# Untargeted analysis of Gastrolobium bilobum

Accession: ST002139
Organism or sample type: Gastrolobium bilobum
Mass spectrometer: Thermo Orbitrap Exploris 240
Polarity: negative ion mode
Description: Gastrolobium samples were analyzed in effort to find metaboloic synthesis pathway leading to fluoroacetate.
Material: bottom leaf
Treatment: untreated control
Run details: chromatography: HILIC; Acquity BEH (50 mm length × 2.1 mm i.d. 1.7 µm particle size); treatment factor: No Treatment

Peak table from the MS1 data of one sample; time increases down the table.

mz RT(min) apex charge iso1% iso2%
168.836 3.42 5.5e4 - - -
93.008 3.43 4.2e5 - - -
265.951 3.43 6.7e4 - - -
182.999 3.43 5.2e4 - - -
119.947 3.44 9.4e4 - - -
116.929 3.44 5.5e5 - - -
177.903 3.44 1.1e5 - - -
68.996 3.44 1.1e5 - - -
174.926 3.44 5.9e4 - - -
89.024 3.45 5.6e5 - - -
80.975 3.45 9.6e4 - - -
236.830 3.45 5.1e4 - - -
96.020 3.45 5.1e4 - - -
273.891 3.45 5.8e4 - - -
93.008 3.46 4.1e5 - - -
171.947 3.47 1.9e5 - - -
101.934 3.47 3.0e5 - - -
215.877 3.47 1.1e5 - - -
194.906 3.47 4.0e5 - - -
396.891 3.47 6.3e4 - - -
93.008 3.48 4.1e5 - - -
213.880 3.48 2.9e5 - - -
129.936 3.48 1.7e5 - - -
173.829 3.48 5.6e4 - - -
89.024 3.48 5.6e5 - - -
146.923 3.49 1.2e5 - - -
195.906 3.49 6.7e4 - - -
101.934 3.50 4.9e5 - - -
252.903 3.50 5.4e4 - - -
89.024 3.51 5.2e5 - - -
171.832 3.51 1.8e5 - - -
68.996 3.51 1.2e5 - - -
227.060 3.51 5.7e4 - - -
330.899 3.51 5.6e4 - - -
169.834 3.52 3.9e5 - - -
328.904 3.52 1.2e5 - - -
367.906 3.52 5.7e4 - - -
66.010 3.52 8.8e4 - - -
98.939 3.53 2.4e5 - - -
146.923 3.53 1.5e5 - - -
160.936 3.53 6.1e4 - - -
221.903 3.53 6.0e4 - - -
257.819 3.53 1.7e5 - - -
167.837 3.53 3.0e5 - - -
174.887 3.54 5.5e4 - - -
68.996 3.54 9.1e4 - - -
224.803 3.54 5.3e4 - - -
80.975 3.54 8.2e4 - - -
255.822 3.55 1.5e5 - - -
256.846 3.55 1.1e5 - - -
79.018 3.55 4.8e4 - - -
259.816 3.55 6.2e4 - - -
191.858 3.56 5.9e4 - - -
189.861 3.56 6.8e4 - - -
315.833 3.56 5.0e4 - - -
201.906 3.56 2.8e5 - - -
218.876 3.56 1.1e5 - - -
316.739 3.56 1.2e5 - - -
216.880 3.57 1.7e5 - - -
199.805 3.57 6.0e4 - - -
318.737 3.57 5.8e4 - - -
119.924 3.57 6.2e4 - - -
135.895 3.57 1.1e5 - - -
197.808 3.57 1.2e5 - - -
184.916 3.57 8.5e4 - - -
230.901 3.58 4.8e4 - - -
100.929 3.58 4.7e4 - - -
89.024 3.59 4.1e5 - - -
117.929 3.59 1.9e5 - - -
93.008 3.59 3.8e5 - - -
195.811 3.59 1.2e5 - - -
68.996 3.59 7.8e4 - - -
100.929 3.60 5.2e4 - - -
144.916 3.60 5.0e4 - - -
188.942 3.61 4.9e4 - - -
118.993 3.61 1.7e5 - - -
130.940 3.61 7.5e4 - - -
98.939 3.62 3.8e5 - - -
68.996 3.62 9.7e4 - - -
208.825 3.63 5.1e4 - - -
115.921 3.63 3.8e5 - - -
93.008 3.63 3.3e5 - - -
114.934 3.63 8.5e4 - - -
227.056 3.63 5.7e4 - - -
93.008 3.64 3.3e5 - - -
100.929 3.65 5.8e4 - - -
68.996 3.65 8.0e4 - - -
100.936 3.66 1.5e5 - - -
68.996 3.66 6.5e4 - - -
227.060 3.66 5.6e4 - - -
144.931 3.66 4.9e4 - - -
68.996 3.67 6.9e4 - - -
115.921 3.67 4.0e5 - - -
100.929 3.68 6.5e4 - - -
227.057 3.69 6.0e4 - - -
98.939 3.69 4.3e5 - - -
115.921 3.69 3.8e5 - - -
91.000 3.69 2.7e5 - - -
100.937 3.69 5.6e4 - - -
93.008 3.69 3.7e5 - - -
99.926 3.69 1.1e5 - - -
233.936 3.70 7.7e4 - - -
200.853 3.70 5.8e4 - - -
308.881 3.70 4.8e4 - - -
115.921 3.70 4.0e5 - - -
100.929 3.70 5.0e4 - - -
144.931 3.71 6.2e4 - - -
130.940 3.71 8.7e4 - - -
165.894 3.71 4.8e4 - - -
193.927 3.72 4.8e4 - - -
100.929 3.72 6.7e4 - - -
144.916 3.72 5.7e4 - - -
68.996 3.73 9.6e4 - - -
200.853 3.76 6.1e4 - - -
144.916 3.76 5.6e4 - - -
130.940 3.77 8.6e4 - - -
102.938 3.77 6.5e4 - - -
100.929 3.77 6.5e4 - - -
